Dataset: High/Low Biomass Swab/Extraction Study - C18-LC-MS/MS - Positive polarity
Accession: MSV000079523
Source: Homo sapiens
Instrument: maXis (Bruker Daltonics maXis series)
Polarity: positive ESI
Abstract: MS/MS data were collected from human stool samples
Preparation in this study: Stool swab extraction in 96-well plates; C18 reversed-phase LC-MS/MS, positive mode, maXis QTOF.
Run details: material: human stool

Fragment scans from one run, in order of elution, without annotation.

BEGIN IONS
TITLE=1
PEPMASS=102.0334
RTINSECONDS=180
79.016 35
79.068 2
84.961 12
85.939 2
88.022 100
90.958 9
91.022 7
91.075 6
97.028 32
100.033 41
END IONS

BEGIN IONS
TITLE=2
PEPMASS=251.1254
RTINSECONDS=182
105.031 23
117.095 26
181.055 22
203.056 23
210.051 23
213.087 24
228.119 45
229.073 22
242.119 34
251.128 100
END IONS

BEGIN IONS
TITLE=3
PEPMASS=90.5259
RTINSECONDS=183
79.017 43
79.597 18
81.524 53
88.024 100
89.003 30
90.524 45
END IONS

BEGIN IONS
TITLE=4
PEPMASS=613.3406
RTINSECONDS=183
267.158 17
268.160 9
301.121 6
351.168 6
367.209 7
369.221 13
370.225 7
381.191 7
611.542 6
613.342 100
END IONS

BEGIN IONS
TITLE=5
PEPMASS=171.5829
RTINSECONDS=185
119.089 17
131.001 18
132.061 18
142.065 18
150.010 26
151.069 51
153.095 20
155.067 19
160.076 100
169.063 41
END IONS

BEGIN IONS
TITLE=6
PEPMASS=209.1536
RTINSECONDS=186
109.060 20
123.085 28
135.078 26
149.061 36
151.111 29
169.088 21
180.107 25
190.080 24
191.146 20
209.151 100
END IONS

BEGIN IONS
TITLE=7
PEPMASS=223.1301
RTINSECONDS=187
109.104 15
146.058 14
160.080 29
163.118 17
178.138 14
189.130 18
207.139 18
213.085 15
215.127 20
223.131 100
END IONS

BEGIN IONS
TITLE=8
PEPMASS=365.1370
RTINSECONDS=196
157.076 18
199.106 16
244.100 21
273.117 17
286.148 16
290.171 16
327.250 18
346.878 18
347.126 18
365.136 100
END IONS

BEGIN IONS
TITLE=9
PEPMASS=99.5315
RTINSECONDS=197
79.015 46
81.071 30
87.003 41
88.022 41
97.030 100
END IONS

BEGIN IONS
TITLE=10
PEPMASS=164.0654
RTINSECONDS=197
105.034 100
106.035 74
121.975 87
123.081 49
139.006 52
139.983 88
141.978 63
145.094 66
157.015 57
162.068 87
END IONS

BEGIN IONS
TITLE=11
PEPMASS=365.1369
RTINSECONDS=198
86.095 11
95.051 11
119.087 12
141.056 19
221.090 12
271.090 17
303.194 11
347.178 12
349.204 12
365.133 100
END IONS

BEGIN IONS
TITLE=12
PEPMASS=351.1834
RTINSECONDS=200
121.040 25
139.049 8
257.137 7
263.100 8
276.134 13
283.167 8
329.094 11
341.192 8
349.223 8
351.179 100
END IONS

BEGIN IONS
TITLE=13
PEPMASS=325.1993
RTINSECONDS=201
105.035 19
160.989 14
179.004 16
181.047 15
207.049 14
222.081 29
230.071 87
267.055 41
316.128 13
325.200 100
END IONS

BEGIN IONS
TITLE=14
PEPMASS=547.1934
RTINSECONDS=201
181.049 6
233.080 15
267.052 7
335.185 6
337.105 100
337.158 6
337.196 4
338.109 17
339.110 5
339.146 5
END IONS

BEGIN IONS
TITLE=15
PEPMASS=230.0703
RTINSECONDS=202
105.033 34
106.037 6
145.020 10
149.060 7
150.065 8
160.990 17
179.002 13
197.013 13
207.053 8
230.070 100
END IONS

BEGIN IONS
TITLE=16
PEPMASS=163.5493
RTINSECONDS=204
89.079 39
92.917 30
105.033 100
108.045 31
116.018 45
123.082 33
137.096 53
142.061 30
145.015 63
149.053 30
END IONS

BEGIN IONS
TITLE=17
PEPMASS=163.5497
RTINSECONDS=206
105.032 100
137.061 75
139.982 93
140.012 56
140.066 64
141.978 58
142.075 79
147.047 60
160.052 72
162.010 54
END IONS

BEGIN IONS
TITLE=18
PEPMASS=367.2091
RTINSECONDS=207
230.067 9
251.125 9
263.103 10
282.084 10
309.170 12
333.194 10
349.198 15
365.135 21
365.201 19
367.209 100
END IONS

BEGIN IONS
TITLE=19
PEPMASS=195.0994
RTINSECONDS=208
89.060 22
105.035 25
135.119 26
175.048 24
177.065 27
177.160 24
183.046 24
185.075 21
193.073 26
195.100 100
END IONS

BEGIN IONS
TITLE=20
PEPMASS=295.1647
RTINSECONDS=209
97.029 17
101.904 20
121.039 27
141.104 15
235.081 15
275.854 15
277.151 53
278.162 16
279.163 19
295.164 100
END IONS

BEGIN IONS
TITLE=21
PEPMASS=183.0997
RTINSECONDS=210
97.969 31
105.034 54
106.038 37
136.029 23
141.960 24
149.096 23
161.042 24
165.091 37
166.084 23
183.100 100
END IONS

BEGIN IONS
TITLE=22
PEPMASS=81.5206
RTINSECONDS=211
79.018 100
END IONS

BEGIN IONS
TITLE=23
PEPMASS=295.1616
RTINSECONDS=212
107.088 32
121.039 32
139.037 32
141.086 33
159.059 44
239.048 32
259.142 35
277.155 100
277.182 72
278.154 54
END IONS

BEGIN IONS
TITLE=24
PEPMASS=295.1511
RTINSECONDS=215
105.069 26
149.130 32
157.021 18
198.098 18
201.098 18
214.087 19
218.044 20
235.053 18
277.150 22
295.154 100
END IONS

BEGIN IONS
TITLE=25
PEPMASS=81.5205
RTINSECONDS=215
79.018 100
END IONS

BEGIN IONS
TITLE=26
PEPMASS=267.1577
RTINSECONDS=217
95.088 13
169.062 13
175.045 13
179.103 14
184.070 13
186.117 14
199.073 18
248.124 23
251.163 18
267.156 100
END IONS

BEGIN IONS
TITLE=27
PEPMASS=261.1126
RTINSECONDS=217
153.080 64
180.952 56
186.077 57
203.070 100
219.046 58
221.075 55
233.116 63
239.119 71
242.116 89
255.100 73
END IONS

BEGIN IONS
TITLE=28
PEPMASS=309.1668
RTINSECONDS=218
95.049 25
125.097 18
133.105 19
157.076 17
160.077 20
199.157 17
238.081 18
247.095 20
249.152 38
309.169 100
END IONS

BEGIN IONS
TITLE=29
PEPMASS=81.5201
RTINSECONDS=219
79.017 100
END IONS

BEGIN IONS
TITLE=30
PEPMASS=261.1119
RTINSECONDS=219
98.067 64
162.005 100
178.999 87
196.116 65
203.067 92
233.176 64
242.123 63
244.144 63
248.108 62
251.106 72
END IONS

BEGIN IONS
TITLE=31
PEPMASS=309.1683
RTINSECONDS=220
105.076 29
123.117 33
136.078 31
153.094 33
162.101 29
174.133 30
192.119 30
222.120 33
275.207 40
309.168 100
END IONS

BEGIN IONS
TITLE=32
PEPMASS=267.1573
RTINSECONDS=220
95.084 15
101.063 15
143.105 14
150.064 15
151.116 24
203.062 13
234.134 15
241.069 11
249.108 13
267.155 100
END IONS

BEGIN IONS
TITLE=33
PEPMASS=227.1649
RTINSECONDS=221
99.080 56
127.074 78
144.075 65
149.063 90
190.101 56
196.098 96
206.107 66
209.118 100
211.092 62
216.062 66
END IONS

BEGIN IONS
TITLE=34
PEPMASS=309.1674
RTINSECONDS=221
109.100 39
138.105 44
147.119 72
197.128 43
199.109 54
231.110 51
251.171 50
293.201 49
307.209 42
309.168 100
END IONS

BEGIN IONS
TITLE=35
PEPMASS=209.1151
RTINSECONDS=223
85.099 40
99.052 41
122.107 43
149.061 47
149.099 53
153.097 41
158.041 43
169.021 41
173.135 59
209.112 100
END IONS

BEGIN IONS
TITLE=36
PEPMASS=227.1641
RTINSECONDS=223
93.071 53
105.033 61
127.107 54
133.052 54
151.113 50
210.185 54
211.101 59
217.114 53
219.095 54
227.162 100
END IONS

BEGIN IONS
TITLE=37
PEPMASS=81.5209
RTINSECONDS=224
78.774 41
78.861 21
79.018 100
79.115 32
END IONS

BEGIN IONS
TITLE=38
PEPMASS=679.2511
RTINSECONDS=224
163.120 14
335.184 24
337.107 68
351.215 14
365.137 100
365.187 14
366.134 22
367.205 22
500.239 17
634.257 14
END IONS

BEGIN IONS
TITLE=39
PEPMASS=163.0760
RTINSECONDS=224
84.967 52
93.034 35
97.991 40
105.034 100
127.098 41
139.983 72
144.042 41
152.068 39
160.052 39
163.078 64
END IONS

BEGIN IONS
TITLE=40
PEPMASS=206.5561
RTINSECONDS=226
102.967 36
105.033 100
116.056 36
155.056 58
171.035 48
176.019 37
186.090 41
194.114 45
195.050 60
204.055 84
END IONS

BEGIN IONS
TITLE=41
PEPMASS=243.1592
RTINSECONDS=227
92.091 56
139.110 99
166.092 55
173.132 51
191.142 71
192.145 93
198.059 64
209.199 51
210.159 74
227.134 100
END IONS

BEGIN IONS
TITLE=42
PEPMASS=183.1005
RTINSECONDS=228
105.033 100
107.002 51
107.089 59
124.039 60
137.093 54
140.044 60
141.959 59
143.958 54
151.072 60
161.080 70
END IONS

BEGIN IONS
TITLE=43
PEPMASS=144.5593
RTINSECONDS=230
95.053 69
110.105 85
117.000 71
122.018 81
127.035 89
127.071 78
131.967 79
133.052 82
134.010 70
142.059 100
END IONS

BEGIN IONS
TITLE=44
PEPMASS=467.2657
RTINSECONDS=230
139.051 33
208.135 19
214.122 20
293.232 29
324.125 22
406.170 22
445.438 21
465.197 28
465.257 62
467.259 100
END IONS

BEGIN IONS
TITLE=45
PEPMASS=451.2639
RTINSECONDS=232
125.093 34
137.095 33
233.085 34
263.129 29
335.068 30
338.099 39
353.219 30
377.188 32
449.250 100
451.266 94
END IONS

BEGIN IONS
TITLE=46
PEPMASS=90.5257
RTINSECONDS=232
76.513 45
78.621 54
79.019 100
88.025 90
90.530 53
END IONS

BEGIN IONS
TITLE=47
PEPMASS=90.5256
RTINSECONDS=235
79.019 100
82.015 23
87.008 24
88.023 47
END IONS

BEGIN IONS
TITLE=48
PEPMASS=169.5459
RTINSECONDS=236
91.056 63
97.101 69
104.937 66
113.100 67
123.119 68
141.053 59
145.050 65
157.072 59
167.045 100
168.040 67
END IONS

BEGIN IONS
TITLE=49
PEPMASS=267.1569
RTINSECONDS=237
99.048 18
153.048 18
167.041 19
179.100 17
203.073 18
213.168 16
234.103 17
244.001 16
249.168 16
267.156 100
END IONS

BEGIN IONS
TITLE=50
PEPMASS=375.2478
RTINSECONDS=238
85.103 25
135.117 25
149.059 40
183.103 25
198.185 100
198.212 42
199.183 30
269.126 27
320.146 25
353.089 27
END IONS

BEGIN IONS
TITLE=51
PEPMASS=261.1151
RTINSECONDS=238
85.064 23
160.984 24
161.065 24
173.132 24
222.055 54
227.069 28
237.054 30
244.091 24
251.089 28
261.112 100
END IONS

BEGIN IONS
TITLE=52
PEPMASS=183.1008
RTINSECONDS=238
85.067 46
107.084 49
140.963 49
145.062 46
159.038 48
159.968 100
161.040 53
163.080 55
171.066 49
183.100 65
END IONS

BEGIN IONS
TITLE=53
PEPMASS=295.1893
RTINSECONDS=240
123.082 100
178.008 69
187.014 75
209.117 98
214.122 72
237.109 72
238.114 69
258.061 90
272.128 89
274.143 71
END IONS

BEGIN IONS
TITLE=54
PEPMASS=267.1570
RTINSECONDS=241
171.118 25
189.083 21
208.110 24
218.117 22
236.106 26
239.082 23
249.148 24
250.139 25
256.114 22
267.155 100
END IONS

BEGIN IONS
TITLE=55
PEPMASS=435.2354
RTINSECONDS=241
160.991 20
164.120 19
206.099 21
280.160 20
303.158 22
311.188 20
422.986 21
433.230 24
433.251 26
435.236 100
END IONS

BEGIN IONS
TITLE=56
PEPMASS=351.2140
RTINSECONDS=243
114.090 21
163.074 9
177.134 11
293.172 15
302.928 10
317.213 9
322.184 9
349.156 10
349.204 13
351.212 100
END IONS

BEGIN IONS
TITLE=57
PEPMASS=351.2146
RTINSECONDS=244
185.140 11
188.078 13
209.119 13
225.102 11
233.104 11
261.018 12
264.078 11
309.105 12
349.201 36
351.214 100
END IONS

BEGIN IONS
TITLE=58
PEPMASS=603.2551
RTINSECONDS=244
173.093 17
201.120 18
260.158 18
261.109 20
309.108 20
365.135 100
367.201 20
392.059 19
407.069 28
515.594 18
END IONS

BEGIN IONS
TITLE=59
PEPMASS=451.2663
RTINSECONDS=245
211.127 18
212.202 22
265.141 17
309.094 20
337.098 24
393.234 22
433.264 17
449.206 23
449.250 28
451.263 100
END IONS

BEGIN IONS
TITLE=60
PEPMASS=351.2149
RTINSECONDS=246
111.084 30
114.093 26
165.143 27
171.101 27
209.124 28
249.111 27
251.124 27
264.111 27
349.202 64
351.215 100
END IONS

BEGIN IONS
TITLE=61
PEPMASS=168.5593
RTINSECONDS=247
105.034 100
106.038 26
107.084 8
115.009 22
116.016 11
128.021 11
133.015 28
151.025 14
157.051 54
166.057 36
END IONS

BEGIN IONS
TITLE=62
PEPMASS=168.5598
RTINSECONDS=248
87.992 10
95.045 13
105.033 100
106.038 14
115.007 8
146.036 9
149.016 8
157.054 30
163.988 8
166.056 47
END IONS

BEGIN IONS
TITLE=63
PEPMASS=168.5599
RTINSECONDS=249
104.992 19
105.034 91
115.005 23
130.978 27
133.016 35
139.040 21
156.063 29
157.051 62
166.056 100
167.039 19
END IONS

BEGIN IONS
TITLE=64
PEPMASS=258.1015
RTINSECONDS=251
105.034 14
106.036 7
160.990 20
163.074 8
164.077 7
177.065 5
179.001 12
197.011 12
197.083 8
258.101 100
END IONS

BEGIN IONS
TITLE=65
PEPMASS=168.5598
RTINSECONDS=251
85.934 9
105.033 100
106.036 20
110.980 8
112.989 8
133.017 12
149.135 9
157.053 33
162.955 9
166.058 19
END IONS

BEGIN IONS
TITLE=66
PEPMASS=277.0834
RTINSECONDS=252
135.112 41
139.079 42
151.069 35
179.004 38
185.126 39
213.915 36
227.126 37
257.149 35
258.103 100
277.085 55
END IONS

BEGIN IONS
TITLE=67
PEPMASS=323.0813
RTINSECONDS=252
151.072 23
160.986 48
165.089 23
179.002 50
197.013 34
277.099 28
295.088 50
296.089 24
313.097 30
323.081 100
END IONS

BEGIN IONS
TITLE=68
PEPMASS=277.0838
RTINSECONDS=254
129.094 45
143.105 61
150.062 48
155.106 47
173.093 46
192.066 54
216.151 48
229.993 55
258.101 100
259.104 48
END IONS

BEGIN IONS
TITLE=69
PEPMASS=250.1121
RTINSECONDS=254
106.042 32
109.108 32
191.166 35
193.170 30
209.020 30
223.170 32
231.101 30
231.135 29
233.106 36
250.112 100
END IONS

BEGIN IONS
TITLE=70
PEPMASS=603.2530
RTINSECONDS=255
261.109 63
269.105 10
295.079 10
351.179 13
365.135 100
365.194 11
366.138 44
367.139 10
369.193 18
445.195 10
END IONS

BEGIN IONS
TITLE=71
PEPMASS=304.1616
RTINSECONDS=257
105.034 90
160.993 98
166.069 64
181.051 80
245.117 64
269.107 100
287.111 81
301.103 76
302.114 79
304.160 72
END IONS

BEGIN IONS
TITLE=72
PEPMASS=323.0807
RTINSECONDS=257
85.031 43
179.004 93
197.011 100
215.024 49
235.047 44
237.041 61
239.131 40
277.104 40
295.084 73
323.080 84
END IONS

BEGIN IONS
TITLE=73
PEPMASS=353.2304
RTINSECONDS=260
187.122 23
228.092 22
235.131 31
293.217 22
302.170 19
312.111 19
324.665 23
335.221 24
345.654 23
353.234 100
END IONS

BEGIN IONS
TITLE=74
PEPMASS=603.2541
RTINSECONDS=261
261.110 86
296.906 18
301.107 17
336.194 19
363.211 27
365.137 100
366.145 21
489.232 17
530.288 17
536.459 20
END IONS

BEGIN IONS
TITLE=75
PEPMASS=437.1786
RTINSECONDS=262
175.109 21
235.136 48
236.135 28
317.135 21
356.682 17
377.157 41
379.234 19
382.365 18
435.271 69
437.180 100
END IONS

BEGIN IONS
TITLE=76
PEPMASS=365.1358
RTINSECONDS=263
123.117 10
195.093 10
224.082 11
244.116 10
252.885 10
264.997 10
348.230 10
363.183 10
363.213 11
365.136 100
END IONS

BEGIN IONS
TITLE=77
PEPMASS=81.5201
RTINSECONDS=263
79.018 100
END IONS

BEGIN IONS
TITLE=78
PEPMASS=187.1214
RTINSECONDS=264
98.983 56
105.041 67
107.089 61
130.051 64
163.965 52
164.115 54
165.987 51
168.079 66
169.123 64
187.120 100
END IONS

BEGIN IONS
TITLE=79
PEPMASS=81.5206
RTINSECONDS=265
79.016 100
END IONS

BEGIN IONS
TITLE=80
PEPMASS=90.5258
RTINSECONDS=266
77.995 19
79.019 53
88.023 100
END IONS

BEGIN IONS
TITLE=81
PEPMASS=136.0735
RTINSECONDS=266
76.058 20
107.045 17
109.077 7
134.054 17
136.074 100
END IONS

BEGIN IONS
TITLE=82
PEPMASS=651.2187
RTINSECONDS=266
97.066 15
131.085 11
239.137 12
247.157 11
319.190 16
337.106 100
338.109 33
410.196 11
496.183 12
513.276 11
END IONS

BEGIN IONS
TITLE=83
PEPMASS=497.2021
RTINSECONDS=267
189.124 24
255.103 23
259.095 43
260.928 25
261.108 66
264.133 23
348.150 24
477.744 23
494.316 25
497.197 100
END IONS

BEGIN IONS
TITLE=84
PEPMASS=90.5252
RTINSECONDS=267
76.513 12
79.018 72
80.038 22
88.021 100
90.528 29
END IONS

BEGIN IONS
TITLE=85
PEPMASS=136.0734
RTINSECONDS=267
80.046 21
104.010 19
113.037 26
124.054 33
134.033 26
136.074 100
END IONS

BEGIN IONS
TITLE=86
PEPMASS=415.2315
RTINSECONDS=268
95.045 52
97.103 67
153.092 57
155.103 84
170.054 52
175.112 52
187.147 52
259.129 68
296.098 100
338.015 63
END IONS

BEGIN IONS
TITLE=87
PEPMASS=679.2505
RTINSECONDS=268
173.129 18
240.868 12
321.210 11
337.106 41
338.110 10
365.136 100
366.136 17
415.260 11
474.420 12
553.146 10
END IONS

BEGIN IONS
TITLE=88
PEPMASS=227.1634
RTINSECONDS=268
95.090 57
114.092 92
123.084 62
149.133 100
158.086 58
169.124 56
185.069 53
191.147 54
197.131 68
209.153 76
END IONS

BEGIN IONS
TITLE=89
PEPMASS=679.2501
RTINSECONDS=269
139.116 22
243.092 20
337.106 100
338.108 34
365.137 91
366.141 44
367.210 38
387.212 22
533.690 21
564.132 25
END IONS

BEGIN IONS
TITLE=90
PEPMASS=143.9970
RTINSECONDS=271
84.957 87
101.948 75
104.010 100
121.965 84
125.984 94
126.004 73
131.965 70
133.029 82
141.041 72
143.994 76
END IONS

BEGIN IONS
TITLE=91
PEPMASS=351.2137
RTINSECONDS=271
111.050 28
115.080 33
210.934 26
218.079 26
293.100 28
303.174 26
310.179 33
320.135 26
349.199 53
351.212 100
END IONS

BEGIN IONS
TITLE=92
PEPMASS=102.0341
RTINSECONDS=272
79.018 59
80.971 7
88.023 100
91.029 22
96.884 18
97.015 16
97.030 60
END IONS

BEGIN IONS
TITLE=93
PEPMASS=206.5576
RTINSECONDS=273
106.036 48
131.067 38
132.095 49
160.990 43
162.104 62
185.094 38
194.104 79
195.051 100
196.047 38
203.109 41
END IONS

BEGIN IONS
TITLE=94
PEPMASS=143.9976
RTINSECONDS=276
84.960 53
97.993 44
103.050 48
104.007 43
120.980 39
121.966 34
122.019 100
125.988 52
136.025 41
END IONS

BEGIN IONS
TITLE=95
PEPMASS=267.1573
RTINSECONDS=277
101.061 20
109.069 22
144.097 21
180.965 26
181.059 25
183.141 26
186.114 39
251.137 21
257.136 26
267.157 100
END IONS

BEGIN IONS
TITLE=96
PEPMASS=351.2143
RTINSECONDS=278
168.097 61
213.047 73
249.171 62
274.163 73
312.153 61
316.199 66
335.151 67
335.218 59
349.203 89
351.211 100
END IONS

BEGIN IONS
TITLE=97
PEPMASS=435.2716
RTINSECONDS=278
134.102 15
143.113 18
179.915 19
261.105 16
286.162 19
363.279 16
365.153 17
379.152 16
433.252 27
435.272 100
END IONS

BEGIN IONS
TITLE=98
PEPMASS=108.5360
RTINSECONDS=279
88.022 29
92.051 43
97.029 100
97.991 40
98.014 64
98.936 20
END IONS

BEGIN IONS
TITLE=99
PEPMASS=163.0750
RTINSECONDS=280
104.874 23
105.033 46
106.035 33
107.047 15
127.116 30
135.075 15
139.986 22
143.996 22
145.024 23
163.074 100
END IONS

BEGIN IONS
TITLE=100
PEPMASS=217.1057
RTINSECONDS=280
86.100 69
105.034 80
139.002 56
144.066 52
163.110 51
183.073 84
186.044 54
195.047 50
206.070 50
217.103 100
END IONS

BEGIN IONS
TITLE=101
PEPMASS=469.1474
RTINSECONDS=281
261.108 15
295.141 14
320.149 12
341.243 16
360.135 12
369.192 14
381.106 17
414.204 12
467.262 11
469.147 100
END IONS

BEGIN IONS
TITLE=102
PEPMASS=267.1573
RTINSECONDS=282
115.079 17
141.060 17
147.117 17
162.051 15
185.061 16
186.112 22
198.958 16
207.059 15
225.093 17
267.157 100
END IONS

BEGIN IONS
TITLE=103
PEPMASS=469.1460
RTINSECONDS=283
93.073 41
95.084 44
195.029 41
233.083 53
261.110 73
313.201 42
325.131 48
330.206 42
418.203 42
469.146 100
END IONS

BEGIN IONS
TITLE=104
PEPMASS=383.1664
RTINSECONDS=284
111.077 26
143.029 28
157.053 30
166.056 26
211.074 27
323.072 37
327.286 31
362.026 27
381.114 26
383.168 100
END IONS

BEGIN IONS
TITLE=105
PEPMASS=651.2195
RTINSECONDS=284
195.118 9
240.233 11
337.105 100
337.204 11
338.107 28
355.136 11
449.244 10
490.684 10
513.078 11
631.339 9
END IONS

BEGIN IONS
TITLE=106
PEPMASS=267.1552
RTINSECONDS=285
120.103 20
135.108 23
182.995 25
186.112 25
194.091 23
229.078 27
235.108 27
249.145 21
251.212 20
267.158 100
END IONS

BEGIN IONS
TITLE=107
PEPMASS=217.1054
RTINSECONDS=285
105.034 36
155.017 21
160.988 23
165.069 42
179.000 40
180.059 21
186.047 26
195.050 49
204.046 23
217.104 100
END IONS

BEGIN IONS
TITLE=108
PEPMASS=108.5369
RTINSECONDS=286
85.004 86
96.007 96
97.013 100
106.034 84
END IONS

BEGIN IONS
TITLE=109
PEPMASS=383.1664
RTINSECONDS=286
137.098 35
163.072 37
194.094 32
263.123 37
266.111 32
323.134 36
330.661 44
342.173 34
361.148 38
383.166 100
END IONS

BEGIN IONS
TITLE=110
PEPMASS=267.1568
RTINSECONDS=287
83.072 35
85.105 36
109.102 28
187.115 28
224.104 28
245.173 29
249.149 34
254.104 28
265.078 29
267.158 100
END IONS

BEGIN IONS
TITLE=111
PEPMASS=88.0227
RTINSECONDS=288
79.019 100
86.006 93
END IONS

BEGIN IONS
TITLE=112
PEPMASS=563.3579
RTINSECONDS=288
251.089 30
265.143 40
293.138 31
327.185 30
365.138 54
420.152 40
450.184 31
505.334 36
561.340 91
563.364 100
END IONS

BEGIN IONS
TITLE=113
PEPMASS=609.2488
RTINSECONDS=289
225.114 18
281.149 19
407.123 18
475.079 22
488.722 19
489.206 30
563.235 18
606.561 22
607.379 22
609.249 100
END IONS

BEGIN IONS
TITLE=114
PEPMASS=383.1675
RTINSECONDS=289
93.074 32
121.100 27
209.131 27
221.939 27
226.218 100
267.212 29
273.192 29
285.145 34
381.221 29
383.169 68
END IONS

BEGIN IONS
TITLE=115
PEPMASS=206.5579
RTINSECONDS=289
105.027 55
152.014 59
160.987 94
161.062 55
191.114 68
194.091 61
195.068 76
195.134 68
204.049 100
204.121 74
END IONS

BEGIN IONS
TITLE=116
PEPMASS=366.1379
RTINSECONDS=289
139.077 30
178.072 29
202.077 26
221.063 26
224.127 29
229.081 26
254.043 26
285.134 27
293.926 26
366.138 100
END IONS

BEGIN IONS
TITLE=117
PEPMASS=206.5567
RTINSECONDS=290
84.960 89
105.034 100
125.984 47
138.108 48
148.076 69
152.080 53
170.080 48
195.041 55
197.007 55
204.052 51
END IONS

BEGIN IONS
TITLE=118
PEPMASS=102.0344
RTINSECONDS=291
79.017 60
88.023 100
88.067 17
97.029 33
100.032 36
END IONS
